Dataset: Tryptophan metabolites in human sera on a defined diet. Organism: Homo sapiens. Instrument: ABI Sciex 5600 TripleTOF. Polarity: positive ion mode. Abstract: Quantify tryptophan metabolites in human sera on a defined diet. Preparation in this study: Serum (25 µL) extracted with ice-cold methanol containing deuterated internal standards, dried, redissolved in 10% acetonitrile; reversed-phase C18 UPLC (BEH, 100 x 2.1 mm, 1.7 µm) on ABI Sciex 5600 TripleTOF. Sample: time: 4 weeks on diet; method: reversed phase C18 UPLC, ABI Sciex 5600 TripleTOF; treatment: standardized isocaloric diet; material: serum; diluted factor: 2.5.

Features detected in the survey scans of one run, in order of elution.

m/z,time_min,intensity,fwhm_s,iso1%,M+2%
221.137,2.03,7.1e1,21,-,-
97.107,2.03,7.0e1,9,-,-
117.065,2.03,6.5e1,37,-,-
155.121,2.03,5.9e1,30,-,-
151.074,2.03,5.8e1,9,-,-
100.120,2.03,4.7e1,39,-,-
162.073,2.07,5.4e2,14,-,-
156.055,2.07,5.9e1,12,-,-
127.087,2.07,3.2e1,32,-,-
94.072,2.11,3.3e2,14,-,-
164.087,2.11,1.4e2,28,-,-
180.119,2.11,1.3e2,11,-,-
291.983,2.11,6.9e1,21,-,-
370.357,2.11,6.2e1,7,-,-
103.047,2.11,6.1e1,23,-,-
221.175,2.11,6.0e1,23,-,-
111.975,2.11,5.5e1,23,-,-
98.991,2.15,3.2e2,23,-,-
98.969,2.15,2.6e2,18,-,-
144.079,2.15,2.1e2,23,-,-
153.069,2.15,1.8e2,11,-,-
163.958,2.15,6.1e1,18,-,-
139.999,2.15,5.3e1,11,-,-
221.208,2.15,4.8e1,30,-,-
136.073,2.19,4.2e2,30,-,-
149.036,2.19,3.9e2,11,-,-
173.095,2.19,3.8e2,9,-,-
195.932,2.19,3.4e2,16,-,-
114.980,2.19,3.3e2,18,-,-
192.052,2.19,2.9e2,18,-,-
128.962,2.19,2.8e2,16,-,-
80.055,2.19,2.6e2,37,-,-
203.073,2.19,2.5e2,57,-,-
147.042,2.19,2.4e2,9,-,-
115.973,2.19,2.4e2,14,-,-
150.944,2.19,2.2e2,37,-,-
206.109,2.19,2.0e2,16,-,-
253.981,2.19,1.9e2,14,-,-
157.980,2.19,1.9e2,21,-,-
132.077,2.19,1.9e2,14,-,-
